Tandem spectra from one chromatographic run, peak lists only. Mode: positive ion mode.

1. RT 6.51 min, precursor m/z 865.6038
195.1109[100.0]
149.0993[23.9]
151.1154[23.5]
167.1118[13.9]
196.1155[12.9]
202.1561[12.7]
139.0407[11.7]
399.2776[10.3]
109.0608[7.2]
125.0587[6.4]

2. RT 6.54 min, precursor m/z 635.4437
635.4460[100.0]
633.3391[12.3]
243.1134[12.3]
137.0219[9.0]
632.3441[8.2]
633.4473[7.2]
123.0032[6.9]
181.0559[6.9]
620.4185[6.5]
193.0583[6.3]

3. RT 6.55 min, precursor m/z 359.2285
359.2282[100.0]
357.2478[10.0]
123.0434[5.8]
303.1169[4.5]
357.1344[3.3]

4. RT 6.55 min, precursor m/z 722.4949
685.4375[100.0]
551.3259[31.9]
607.3907[28.7]
495.2617[27.9]
686.4415[20.9]
663.4551[18.7]
608.3936[11.9]
552.3293[11.3]
496.2642[8.3]
664.4571[6.4]

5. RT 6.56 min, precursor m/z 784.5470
122.0589[100.0]
124.0496[29.4]
607.3907[15.7]
551.3250[12.0]
663.4554[11.3]
123.0613[9.1]
495.2584[8.4]
608.3958[5.8]
552.3309[4.5]
118.0840[3.8]

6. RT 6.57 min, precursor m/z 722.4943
685.4370[100.0]
551.3251[40.2]
607.3906[36.1]
495.2609[33.8]
663.4547[21.0]
686.4402[20.5]
552.3289[14.7]
608.3939[14.5]
496.2645[10.8]
664.4588[9.9]

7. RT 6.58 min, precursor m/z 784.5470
122.0589[100.0]
124.0496[37.5]
551.3246[18.8]
607.3903[16.2]
495.2606[11.8]
663.4550[10.6]
123.0620[7.6]
608.3936[6.6]
552.3267[5.7]
496.2630[4.4]

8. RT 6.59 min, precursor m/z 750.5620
88.0674[100.0]
495.2644[34.7]
607.3904[23.9]
551.3268[23.9]
663.4545[14.6]
552.3318[10.2]
496.2589[8.3]
664.4507[7.7]
90.0482[6.9]
608.3955[5.3]

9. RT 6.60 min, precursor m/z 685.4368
685.4368[100.0]

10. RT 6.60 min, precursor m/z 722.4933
685.4374[100.0]
551.3257[35.2]
495.2607[30.7]
607.3904[28.9]
686.4399[21.0]
663.4554[17.7]
608.3935[13.5]
552.3297[12.3]
496.2644[10.1]
664.4593[6.6]

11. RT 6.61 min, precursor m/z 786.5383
122.0589[100.0]
124.0497[37.7]
551.3237[16.3]
607.3905[14.7]
495.2598[11.6]
663.4533[10.3]
123.0609[9.4]
608.3959[7.5]
552.3304[5.3]
664.4592[5.2]

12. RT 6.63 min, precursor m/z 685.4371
685.4371[100.0]

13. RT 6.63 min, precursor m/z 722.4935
685.4365[100.0]
551.3256[37.9]
607.3899[33.7]
495.2603[32.3]
686.4408[20.6]
663.4545[20.0]
608.3934[14.1]
552.3292[13.5]
664.4574[10.0]
496.2648[9.8]

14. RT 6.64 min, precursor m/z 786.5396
122.0587[100.0]
124.0497[47.1]
551.3263[22.4]
607.3898[20.1]
495.2608[15.1]
663.4572[13.5]
123.0612[10.7]
608.3931[8.5]
664.4566[6.5]
552.3301[6.1]

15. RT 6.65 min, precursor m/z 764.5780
102.0863[100.0]
551.3268[18.7]
607.3923[16.5]
495.2614[15.7]
663.4536[9.5]
103.0904[8.6]
608.3959[7.7]
552.3302[7.3]
496.2687[5.9]
685.4359[5.1]

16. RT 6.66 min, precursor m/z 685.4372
685.4366[100.0]

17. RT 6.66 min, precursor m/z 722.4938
685.4371[100.0]
551.3254[35.5]
607.3906[30.3]
495.2608[30.2]
686.4403[20.6]
663.4535[17.8]
608.3931[12.3]
552.3299[12.2]
496.2639[8.9]
664.4572[7.6]

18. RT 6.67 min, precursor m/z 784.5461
122.0587[100.0]
124.0494[28.6]
607.3905[13.1]
551.3264[12.6]
123.0615[11.8]
663.4550[8.6]
495.2606[7.7]
552.3293[4.6]
664.4582[4.2]
118.0837[3.8]

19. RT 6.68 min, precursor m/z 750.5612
88.0681[100.0]
551.3251[27.8]
607.3882[16.7]
495.2570[16.0]
663.4583[12.8]
123.0027[11.0]
608.3922[8.6]
552.3264[7.6]
90.0465[6.5]
89.0698[6.3]

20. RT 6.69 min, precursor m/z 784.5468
122.0589[100.0]
124.0498[28.7]
551.3234[10.5]
607.3906[10.1]
123.0620[8.9]
663.4561[8.6]
495.2617[7.7]
118.0840[4.3]
552.3268[4.0]
608.3959[3.3]

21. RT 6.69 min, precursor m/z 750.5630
88.0680[100.0]
663.4523[12.9]
495.2658[12.6]
86.0510[11.7]
607.3930[10.3]
551.3256[9.5]
89.0731[6.2]
608.3964[5.8]
255.1010[5.3]
209.0556[5.1]

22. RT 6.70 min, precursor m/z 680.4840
551.3254[100.0]
495.2603[99.4]
607.3914[80.1]
552.3278[42.2]
496.2662[35.5]
663.4556[33.2]
608.3932[30.8]
664.4603[20.3]
439.1977[19.8]
677.3640[9.6]

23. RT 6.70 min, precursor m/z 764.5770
102.0867[100.0]
495.2601[14.1]
551.3289[10.7]
607.3915[9.0]
663.4619[7.9]
100.0690[7.6]
123.0054[6.0]
608.3904[5.1]
103.0899[4.9]
664.4542[4.3]

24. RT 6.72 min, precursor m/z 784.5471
122.0586[100.0]
124.0498[28.8]
551.3250[11.6]
123.0619[10.3]
607.3922[8.8]
495.2636[8.2]
663.4587[6.8]
608.3994[3.1]
552.3338[3.0]

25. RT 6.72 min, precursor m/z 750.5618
88.0681[100.0]
551.3243[16.8]
607.3898[14.9]
123.0049[14.7]
495.2576[10.3]
181.0551[9.0]
86.0524[8.1]
663.4600[7.3]
329.1414[6.5]
552.3359[6.4]

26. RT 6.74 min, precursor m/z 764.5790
102.0862[100.0]
607.3923[14.4]
197.0501[9.6]
551.3248[9.5]
495.2614[9.5]
608.3932[8.0]
103.0898[7.7]
496.2627[6.1]
209.0529[5.4]
552.3321[5.0]

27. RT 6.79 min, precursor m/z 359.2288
359.2291[100.0]
357.2500[17.5]
123.0068[4.4]
87.9800[3.8]
119.0466[3.2]
191.0410[3.0]
153.0593[2.8]

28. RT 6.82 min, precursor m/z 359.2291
359.2284[100.0]
357.2479[10.2]
87.9770[4.0]
357.1385[4.0]
115.0361[3.6]
109.0257[2.8]
123.0029[2.7]
179.0756[2.6]
301.1591[2.3]
316.9146[2.2]

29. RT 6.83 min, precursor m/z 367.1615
237.0868[100.0]
179.0369[74.8]
123.0033[45.8]
293.1201[45.8]
223.0713[45.2]
181.0520[43.0]
235.1121[39.3]
251.1058[35.8]
183.0351[34.0]
209.0540[32.1]

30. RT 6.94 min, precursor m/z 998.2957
355.0580[100.0]
299.0454[46.9]
371.0902[44.7]
359.0167[43.3]
429.0804[35.1]
356.0579[31.4]
357.0558[19.9]
223.0407[18.1]
372.0908[16.1]
445.1130[16.0]

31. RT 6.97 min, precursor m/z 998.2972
355.0581[100.0]
359.0173[47.4]
371.0900[43.5]
299.0451[40.7]
356.0585[31.8]
429.0817[31.5]
357.0560[17.4]
223.0400[16.7]
284.9929[16.2]
430.0815[15.4]

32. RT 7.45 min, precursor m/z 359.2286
359.2288[100.0]
357.2482[15.7]
177.0578[5.6]
357.1358[4.7]
87.9765[4.6]
291.1769[3.2]

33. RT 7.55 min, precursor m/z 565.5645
310.2957[100.0]
282.2619[84.7]
311.2971[27.8]
283.2664[26.0]
299.2891[24.1]
327.3264[13.4]
281.2775[13.0]
309.3076[7.8]
197.0548[7.4]
563.3788[6.5]

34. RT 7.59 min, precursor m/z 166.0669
124.0499[100.0]
83.0162[22.7]
148.0529[16.1]
108.0330[5.5]
125.0541[4.7]

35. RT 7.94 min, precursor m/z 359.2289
359.2286[100.0]
357.2521[12.2]
87.9769[5.6]
209.0501[4.9]
197.0526[4.3]
299.1093[4.2]
139.0415[4.1]
113.0191[4.0]
223.0702[3.8]
268.2773[3.8]

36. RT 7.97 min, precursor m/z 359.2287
359.2287[100.0]
357.2486[12.6]
87.9778[5.9]
357.1860[3.4]
139.0401[3.0]
302.1899[2.3]

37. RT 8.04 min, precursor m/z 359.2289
359.2289[100.0]
357.2457[14.4]
316.9109[3.4]
343.1726[2.3]

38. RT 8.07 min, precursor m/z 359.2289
359.2281[100.0]
87.9780[10.2]
357.2492[7.4]
209.0558[5.2]
169.0552[4.4]
123.0038[3.3]
223.0691[2.7]

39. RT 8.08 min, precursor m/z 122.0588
122.0583[100.0]
79.0070[20.1]
106.0245[16.3]
95.0068[10.2]
107.0314[9.1]
105.0051[7.3]
120.0463[5.4]
103.0107[5.1]
81.0202[4.3]

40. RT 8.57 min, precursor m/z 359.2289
359.2295[100.0]
357.2528[14.3]
123.0464[4.5]
209.0529[4.4]
316.9155[3.9]
123.0024[3.8]
268.2785[3.1]
87.9778[2.8]
357.1312[2.5]
293.1540[2.4]

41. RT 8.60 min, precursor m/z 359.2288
359.2292[100.0]
357.2490[11.4]
357.1307[4.3]
317.1553[3.2]
109.0262[3.1]
137.0594[2.7]
301.1100[2.6]
119.0509[2.3]
181.0601[2.3]
209.0554[2.3]

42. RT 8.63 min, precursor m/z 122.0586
122.0587[100.0]
106.0235[29.2]
107.0321[25.1]
79.0078[16.8]
105.0041[8.0]
95.0077[5.6]
120.0416[5.4]
80.0050[4.0]
92.0071[3.6]
81.0047[3.2]

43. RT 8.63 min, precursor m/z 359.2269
359.2277[100.0]
357.2468[15.1]
123.0028[6.7]
357.1347[4.8]
197.0494[3.8]
87.9760[3.7]
273.0950[3.1]
268.2867[3.0]
301.1623[3.0]
318.9159[2.7]

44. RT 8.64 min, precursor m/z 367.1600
237.0851[100.0]
179.0383[82.1]
367.1638[70.9]
121.0249[69.8]
193.0599[61.6]
163.0424[60.1]
365.1852[59.7]
221.0873[48.9]
123.0047[45.5]
235.1086[45.1]

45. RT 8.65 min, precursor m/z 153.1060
153.1060[100.0]
96.0378[10.5]
111.0520[6.6]
125.0691[5.2]
98.0406[3.2]
138.0808[2.5]
107.0331[2.3]
108.0362[2.2]
134.0603[1.9]
122.0568[1.8]

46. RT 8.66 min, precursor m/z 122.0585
122.0582[100.0]
106.0243[25.4]
107.0325[17.6]
79.0077[14.0]
120.0426[9.4]
95.0066[6.8]
94.0212[5.7]
105.0046[5.6]
81.0249[4.2]
76.9912[3.7]

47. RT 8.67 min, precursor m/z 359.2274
359.2266[100.0]
357.2493[11.2]
324.3492[3.8]
197.0505[3.7]
212.9857[3.4]
123.0046[3.3]
275.0345[3.1]
357.1725[3.1]
113.0240[2.8]

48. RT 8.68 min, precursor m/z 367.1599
237.0869[100.0]
324.3155[96.9]
102.0871[64.5]
209.0558[56.9]
365.1822[51.5]
123.0046[48.5]
307.1370[44.3]
367.1549[38.2]
251.0973[33.2]
179.0392[32.8]

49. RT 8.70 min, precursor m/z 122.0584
122.0586[100.0]
106.0244[15.6]
79.0072[14.2]
107.0317[10.0]
120.0423[8.7]
105.0032[5.6]
81.0251[4.9]
95.0073[3.2]
92.0068[2.8]
94.0214[2.7]

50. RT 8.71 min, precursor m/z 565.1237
565.1232[100.0]
436.9612[6.8]
268.9811[3.8]
437.9704[3.1]
563.1097[3.0]
104.9519[2.8]
186.9645[1.9]
422.9489[1.7]
184.8632[1.7]
318.8981[1.6]

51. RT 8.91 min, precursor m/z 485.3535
102.0499[100.0]
485.3526[91.1]
302.1801[30.2]
104.9513[20.8]
184.1422[20.2]
186.9661[14.3]
128.0693[13.4]
123.0795[11.4]
254.9646[6.8]
237.0862[6.5]

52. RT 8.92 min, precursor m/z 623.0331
623.0311[100.0]
540.0025[84.5]
558.0132[34.0]
477.9848[28.1]
393.9601[21.6]
475.9884[20.1]
455.9798[20.0]
541.0072[12.7]
415.9663[12.1]
413.9691[10.4]

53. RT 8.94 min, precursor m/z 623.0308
623.0319[100.0]
540.0021[90.7]
477.9835[31.3]
558.0114[24.9]
475.9865[21.5]
393.9577[20.0]
455.9834[12.6]
413.9659[11.7]
541.0029[11.0]
415.9632[10.9]

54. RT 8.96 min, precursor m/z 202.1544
118.9291[100.0]
154.9317[25.6]
172.9461[23.3]
136.9201[15.4]
120.9265[14.0]
177.9507[11.8]
132.9298[11.0]
102.0491[8.7]
159.9389[8.0]
116.9335[7.7]

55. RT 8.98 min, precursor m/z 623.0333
623.0323[100.0]
540.0031[85.6]
477.9839[38.1]
558.0130[29.6]
475.9874[24.6]
455.9791[19.2]
393.9590[15.3]
415.9675[10.8]
413.9671[10.3]
331.9424[8.0]

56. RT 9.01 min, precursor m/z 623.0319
623.0327[100.0]
540.0025[84.5]
477.9837[29.9]
558.0148[25.0]
393.9609[19.0]
475.9868[18.2]
455.9806[15.7]
413.9695[12.4]
415.9626[11.0]
331.9379[9.9]

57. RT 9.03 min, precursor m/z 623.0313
623.0328[100.0]
540.0027[98.5]
477.9828[36.5]
558.0135[29.6]
393.9612[22.9]
475.9880[21.2]
455.9801[15.4]
415.9638[12.7]
541.0053[12.3]
413.9705[11.1]

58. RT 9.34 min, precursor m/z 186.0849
186.0844[100.0]
138.9833[44.8]
140.9797[37.4]
163.9991[30.6]
162.9861[21.0]
181.0010[14.1]
120.9706[13.6]
82.0200[10.9]
122.9661[10.4]
100.0342[9.9]

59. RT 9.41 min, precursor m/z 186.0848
186.0847[100.0]
138.9837[66.5]
140.9800[31.6]
180.9997[28.0]
120.9701[27.7]
163.9987[25.2]
162.9867[16.5]
122.9661[15.9]
96.9655[14.9]
144.9745[12.0]

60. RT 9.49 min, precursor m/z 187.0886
138.9837[100.0]
140.9797[55.7]
82.0200[37.5]
181.0005[36.8]
120.9703[36.8]
162.9879[28.3]
163.9987[27.2]
187.0871[21.2]
96.9651[16.9]
122.9661[13.6]

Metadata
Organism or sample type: Pseudo-nitzschia multistriata
Instrument: impact HD
Preparation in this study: Cells dried and extracted with methanol; supernatants extracted by C18 solid phase extraction and eluted with methanol. UPLC Kinetex C18 column, Bruker Maxis Impact Q-TOF, ESI positive mode.
Material: culture supernatant (exometabolome)
Extract: methanol; C18 solid phase extraction
Study: Pseudo-nitzschia multistriata
Tags: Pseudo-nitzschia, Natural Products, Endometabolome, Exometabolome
